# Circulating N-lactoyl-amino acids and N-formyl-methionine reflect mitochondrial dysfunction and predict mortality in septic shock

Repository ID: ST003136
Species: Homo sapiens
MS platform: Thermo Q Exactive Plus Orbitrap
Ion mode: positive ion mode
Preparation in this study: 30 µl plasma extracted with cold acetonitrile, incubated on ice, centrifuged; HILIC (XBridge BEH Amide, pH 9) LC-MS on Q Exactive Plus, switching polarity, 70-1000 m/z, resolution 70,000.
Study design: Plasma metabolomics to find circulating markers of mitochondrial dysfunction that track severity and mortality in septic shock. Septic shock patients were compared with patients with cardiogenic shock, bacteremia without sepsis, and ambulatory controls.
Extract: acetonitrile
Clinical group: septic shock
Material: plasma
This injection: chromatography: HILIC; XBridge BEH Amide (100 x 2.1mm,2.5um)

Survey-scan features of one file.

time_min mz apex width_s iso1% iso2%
6.33 219.098 6.9e4 7 - -
6.33 335.125 6.6e4 8 - -
6.33 210.074 5.6e4 8 - -
6.33 329.005 5.5e4 13 - -
6.33 87.046 4.9e4 22 - -
6.33 279.159 4.7e4 21 - -
6.33 84.081 4.7e4 22 - -
6.33 173.092 4.0e4 20 - -
6.35 86.096 2.2e5 88 - -
6.35 367.991 1.4e5 6 - -
6.35 209.073 1.1e5 8 - -
6.35 375.139 1.1e5 6 - -
6.35 263.088 9.5e4 7 - -
6.35 288.119 8.3e4 7 - -
6.35 182.081 7.8e4 5 - -
6.35 330.098 7.7e4 7 - -
6.35 844.999 7.3e4 6 - -
6.35 632.960 6.1e4 8 - -
6.35 367.121 5.4e4 6 - -
6.35 392.287 5.3e4 18 - -
6.35 291.087 5.2e4 8 - -
6.35 118.069 4.8e4 22 - -
6.35 124.024 4.8e4 7 - -
6.35 327.008 3.9e4 20 - -
6.37 129.066 3.4e5 16 - -
6.37 157.074 2.8e5 16 - -
6.37 379.150 2.6e5 6 - -
6.37 95.060 1.5e5 17 - -
6.37 386.124 9.1e4 14 - -
6.37 81.045 8.7e4 23 - -
6.37 288.087 8.2e4 16 - -
6.37 340.112 7.3e4 6 - -
6.37 111.092 5.0e4 20 - -
6.37 158.092 4.0e4 6 - -
6.39 274.910 6.8e5 10 - -
6.39 263.124 3.2e5 10 - -
6.39 318.900 3.2e5 10 - -
6.39 108.056 1.3e5 22 - -
6.39 171.096 1.1e5 22 - -
6.39 93.045 1.1e5 22 - -
6.39 422.885 8.5e4 9 - -
6.39 82.052 7.9e4 23 - -
6.39 214.090 5.8e4 22 - -
6.39 464.883 5.8e4 7 - -
6.39 400.903 5.4e4 9 - -
6.39 360.128 4.7e4 13 - -
6.39 235.921 3.4e4 7 - -
6.41 156.088 4.9e4 12 - -
6.41 508.847 3.8e4 6 - -
6.41 92.037 2.8e4 16 - -
6.43 279.056 2.7e5 6 - -
6.43 257.062 1.8e5 6 - -
6.43 156.071 1.7e5 16 - -
6.43 301.038 1.4e5 6 - -
6.43 424.864 6.9e4 7 - -
6.43 129.139 4.6e4 10 - -
6.43 486.839 3.3e4 6 - -
6.43 504.888 2.9e4 6 - -
6.45 257.074 6.7e5 6 9 -
6.45 194.033 2.8e5 11 - -
6.45 371.187 2.8e5 10 - -
6.45 188.176 2.8e5 24 - -
6.45 359.124 2.4e5 16 - -
6.45 337.153 2.3e5 7 - -
6.45 399.128 1.6e5 9 - -
6.45 430.162 1.3e5 12 - -
6.45 191.066 9.1e4 10 - -
6.45 380.875 9.0e4 9 - -
6.45 144.102 8.7e4 21 - -
6.45 288.004 8.6e4 10 - -
6.45 323.020 8.0e4 5 - -
6.45 446.846 7.4e4 7 - -
6.45 279.044 6.4e4 5 - -
6.45 329.031 6.3e4 10 - -
6.45 374.195 6.2e4 10 - -
6.45 89.042 5.7e4 11 - -
6.45 151.070 5.6e4 11 - -
6.45 232.129 5.6e4 5 - -
6.45 253.090 5.5e4 6 - -
6.45 309.986 5.5e4 5 - -
6.45 275.072 4.7e4 7 - -
6.45 120.056 4.6e4 17 - -
6.45 637.297 4.5e4 9 - -
6.45 363.013 4.4e4 5 - -
6.45 96.044 4.1e4 18 - -
6.45 122.071 4.1e4 15 - -
6.45 457.161 4.1e4 10 - -
6.45 291.012 4.1e4 7 - -
6.45 146.926 4.0e4 9 - -
6.45 195.121 3.9e4 9 - -
6.45 336.151 3.9e4 7 - -
6.45 526.883 3.6e4 6 - -
6.45 315.118 3.3e4 9 - -
6.45 169.080 3.1e4 6 - -
6.47 135.096 9.7e4 22 - -
6.47 250.892 7.9e4 9 - -
6.47 184.920 5.7e4 9 - -
6.47 375.098 5.5e4 14 - -
6.47 290.884 4.0e4 9 - -
6.47 446.135 2.8e4 6 - -
